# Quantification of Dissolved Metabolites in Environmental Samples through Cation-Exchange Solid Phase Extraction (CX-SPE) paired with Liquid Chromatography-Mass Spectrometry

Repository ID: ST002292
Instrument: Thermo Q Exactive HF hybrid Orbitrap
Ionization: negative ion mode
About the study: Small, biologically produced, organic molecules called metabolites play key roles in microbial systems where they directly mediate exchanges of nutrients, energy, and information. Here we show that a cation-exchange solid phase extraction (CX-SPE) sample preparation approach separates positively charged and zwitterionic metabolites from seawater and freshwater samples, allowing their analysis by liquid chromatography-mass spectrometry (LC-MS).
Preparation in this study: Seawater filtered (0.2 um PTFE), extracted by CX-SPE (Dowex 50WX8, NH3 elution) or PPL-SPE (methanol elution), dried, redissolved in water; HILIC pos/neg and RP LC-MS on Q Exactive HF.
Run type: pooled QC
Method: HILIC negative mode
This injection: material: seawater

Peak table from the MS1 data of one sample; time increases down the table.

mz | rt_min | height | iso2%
92.049 | 0.06 | 2.6e5 | -
224.038 | 0.06 | 2.4e5 | -
148.112 | 0.06 | 2.0e5 | -
197.015 | 0.06 | 1.8e5 | -
198.022 | 0.06 | 1.5e5 | -
212.877 | 0.06 | 1.3e5 | -
211.277 | 0.06 | 1.3e5 | -
215.068 | 0.06 | 8.7e4 | -
135.035 | 0.06 | 8.5e4 | -
64.969 | 0.06 | 8.5e4 | -
91.980 | 0.06 | 5.1e4 | -
85.003 | 0.08 | 2.0e5 | -
242.049 | 0.08 | 1.9e5 | -
172.007 | 0.08 | 8.0e4 | -
112.003 | 0.08 | 6.2e4 | -
98.955 | 0.08 | 6.0e4 | -
146.097 | 0.08 | 5.1e4 | -
123.960 | 0.08 | 5.0e4 | -
155.004 | 0.08 | 4.1e4 | -
107.965 | 0.09 | 1.2e5 | -
101.982 | 0.09 | 9.9e4 | -
103.014 | 0.11 | 5.7e4 | -
99.008 | 0.11 | 5.6e4 | -
71.013 | 0.13 | 1.5e5 | -
63.991 | 0.13 | 1.5e5 | -
115.039 | 0.13 | 8.8e4 | -
112.014 | 0.13 | 8.7e4 | -
93.019 | 0.13 | 6.4e4 | -
126.055 | 0.13 | 4.8e4 | -
175.062 | 0.14 | 2.9e5 | -
111.055 | 0.14 | 2.9e5 | -
98.024 | 0.14 | 2.8e5 | -
107.024 | 0.14 | 2.8e5 | -
172.062 | 0.14 | 2.7e5 | -
177.078 | 0.14 | 2.6e5 | -
149.046 | 0.14 | 2.4e5 | -
99.019 | 0.14 | 2.4e5 | -
144.056 | 0.14 | 2.4e5 | -
116.024 | 0.14 | 2.2e5 | -
97.040 | 0.14 | 2.2e5 | -
112.998 | 0.14 | 2.0e5 | -
121.040 | 0.14 | 1.9e5 | -
89.013 | 0.14 | 1.9e5 | -
189.078 | 0.14 | 1.9e5 | -
137.035 | 0.14 | 1.8e5 | -
72.008 | 0.14 | 1.8e5 | -
187.062 | 0.14 | 1.8e5 | -
87.008 | 0.14 | 1.7e5 | -
134.071 | 0.14 | 1.7e5 | -
99.925 | 0.14 | 1.7e5 | -
161.046 | 0.14 | 1.7e5 | -
99.055 | 0.14 | 1.6e5 | -
190.073 | 0.14 | 1.6e5 | -
216.089 | 0.14 | 1.5e5 | -
162.078 | 0.14 | 1.5e5 | -
96.008 | 0.14 | 1.5e5 | -
85.040 | 0.14 | 1.5e5 | -
119.060 | 0.14 | 1.5e5 | -
111.019 | 0.14 | 1.4e5 | -
146.035 | 0.14 | 1.4e5 | -
114.019 | 0.14 | 1.4e5 | -
184.062 | 0.14 | 1.4e5 | -
87.019 | 0.14 | 1.4e5 | -
210.079 | 0.14 | 1.4e5 | -
120.019 | 0.14 | 1.4e5 | -
174.078 | 0.14 | 1.3e5 | -
158.046 | 0.14 | 1.2e5 | -
200.094 | 0.14 | 1.2e5 | -
135.055 | 0.14 | 1.2e5 | -
84.019 | 0.14 | 1.2e5 | -
125.035 | 0.14 | 1.2e5 | -
100.003 | 0.14 | 1.1e5 | -
110.024 | 0.14 | 1.0e5 | -
142.040 | 0.14 | 1.0e5 | -
164.082 | 0.14 | 9.8e4 | -
127.050 | 0.14 | 9.8e4 | -
88.987 | 0.14 | 9.0e4 | -
188.057 | 0.14 | 9.0e4 | -
158.072 | 0.14 | 8.7e4 | -
101.035 | 0.14 | 8.3e4 | -
122.071 | 0.14 | 8.3e4 | -
135.030 | 0.14 | 7.9e4 | -
123.019 | 0.14 | 7.8e4 | -
112.039 | 0.14 | 7.8e4 | -
94.040 | 0.14 | 7.5e4 | -
84.044 | 0.14 | 7.4e4 | -
188.939 | 0.14 | 7.4e4 | -
140.046 | 0.14 | 7.2e4 | -
146.046 | 0.14 | 7.2e4 | -
94.004 | 0.14 | 7.2e4 | -
193.073 | 0.14 | 6.8e4 | -
328.017 | 0.14 | 6.7e4 | -
122.024 | 0.14 | 6.7e4 | -
151.051 | 0.14 | 6.6e4 | -
61.027 | 0.14 | 6.5e4 | -
103.003 | 0.14 | 6.4e4 | -
102.019 | 0.14 | 6.2e4 | -
116.034 | 0.14 | 5.0e4 | -
199.098 | 0.14 | 4.8e4 | -
115.014 | 0.14 | 4.3e4 | -
96.019 | 0.14 | 4.1e4 | -
61.116 | 0.16 | 1.7e5 | -
122.967 | 0.16 | 1.6e5 | -
113.035 | 0.16 | 1.2e5 | -
104.024 | 0.16 | 9.2e4 | -
79.029 | 0.16 | 9.1e4 | -
128.009 | 0.16 | 4.7e4 | -
115.003 | 0.17 | 1.8e5 | -
211.912 | 0.17 | 1.0e5 | -
212.235 | 0.17 | 8.1e4 | -
178.054 | 0.17 | 6.0e4 | -
471.943 | 0.17 | 4.8e4 | -
212.134 | 0.19 | 9.1e4 | -
167.836 | 0.19 | 7.7e4 | -
61.027 | 0.21 | 8.4e4 | -
101.023 | 0.21 | 6.2e4 | -
144.974 | 0.21 | 4.3e4 | -
117.018 | 0.22 | 2.5e5 | -
141.000 | 0.22 | 2.1e5 | -
128.034 | 0.22 | 7.9e4 | -
170.101 | 0.22 | 5.2e4 | -
285.271 | 0.22 | 5.2e4 | -
171.831 | 0.22 | 4.6e4 | -
116.959 | 0.22 | 4.6e4 | -
103.039 | 0.22 | 4.3e4 | -
328.156 | 0.22 | 4.1e4 | -
127.075 | 0.22 | 3.9e4 | -
184.109 | 0.24 | 5.5e4 | -
250.145 | 0.24 | 4.6e4 | -
233.155 | 0.24 | 4.1e4 | -
167.053 | 0.25 | 8.8e4 | -
66.017 | 0.25 | 4.6e4 | -
224.038 | 0.25 | 4.3e4 | -
61.005 | 0.25 | 4.2e4 | -
237.089 | 0.29 | 4.9e4 | -
113.060 | 0.29 | 3.8e4 | -
123.067 | 0.30 | 1.2e5 | -
134.864 | 0.30 | 7.2e4 | -
178.073 | 0.30 | 4.7e4 | -
61.017 | 0.32 | 1.6e5 | -
265.157 | 0.32 | 3.8e4 | -
61.010 | 0.32 | 3.7e4 | -
386.183 | 0.33 | 4.6e4 | -
272.019 | 0.37 | 1.4e5 | -
61.027 | 0.37 | 7.6e4 | -
117.091 | 0.37 | 7.4e4 | -
257.939 | 0.38 | 4.9e4 | -
100.039 | 0.40 | 1.9e5 | -
61.028 | 0.41 | 4.4e4 | -
227.184 | 0.43 | 4.9e4 | -
149.083 | 0.43 | 3.7e4 | -
233.155 | 0.46 | 4.8e4 | -
420.170 | 0.46 | 4.6e4 | -
154.959 | 0.46 | 4.5e4 | -
228.205 | 0.48 | 3.8e4 | -
147.019 | 0.49 | 4.6e4 | -
162.959 | 0.51 | 6.6e4 | -
166.957 | 0.51 | 5.1e4 | -
96.044 | 0.54 | 3.8e4 | -
212.240 | 0.54 | 3.8e4 | -
95.975 | 0.57 | 9.1e4 | -
227.174 | 0.57 | 4.6e4 | -
147.030 | 0.57 | 3.8e4 | -
61.116 | 0.59 | 1.5e5 | -
76.987 | 0.62 | 1.1e5 | -
93.028 | 0.62 | 3.6e4 | -
122.035 | 0.65 | 2.4e5 | -
61.017 | 0.65 | 2.1e5 | -
88.003 | 0.65 | 9.7e4 | -
312.012 | 0.65 | 8.0e4 | -
227.169 | 0.65 | 5.3e4 | -
193.073 | 0.65 | 4.9e4 | -
212.237 | 0.65 | 4.7e4 | -
137.071 | 0.65 | 4.3e4 | -
125.071 | 0.65 | 3.8e4 | -
292.192 | 0.65 | 3.7e4 | -
61.036 | 0.67 | 6.4e4 | -
281.249 | 0.68 | 5.5e4 | -
122.035 | 0.72 | 1.8e5 | -
238.128 | 0.72 | 7.8e4 | -
339.905 | 0.72 | 4.1e4 | -
167.053 | 0.73 | 1.2e5 | -
312.172 | 0.73 | 6.0e4 | -
227.165 | 0.73 | 5.2e4 | -
96.969 | 0.73 | 3.9e4 | -
269.249 | 0.77 | 3.8e4 | -
61.027 | 0.78 | 5.9e4 | -
91.039 | 0.78 | 3.8e4 | -
378.146 | 0.80 | 7.8e4 | -
471.943 | 0.80 | 4.4e4 | -
386.183 | 0.81 | 4.4e4 | -
241.218 | 0.83 | 5.0e4 | -
248.080 | 0.83 | 4.5e4 | -
126.030 | 0.83 | 3.8e4 | -
157.086 | 0.83 | 3.7e4 | -
108.056 | 0.84 | 2.5e5 | -
225.089 | 0.84 | 1.2e5 | -
151.051 | 0.84 | 5.4e4 | -
230.105 | 0.84 | 5.3e4 | -
227.159 | 0.84 | 5.0e4 | -
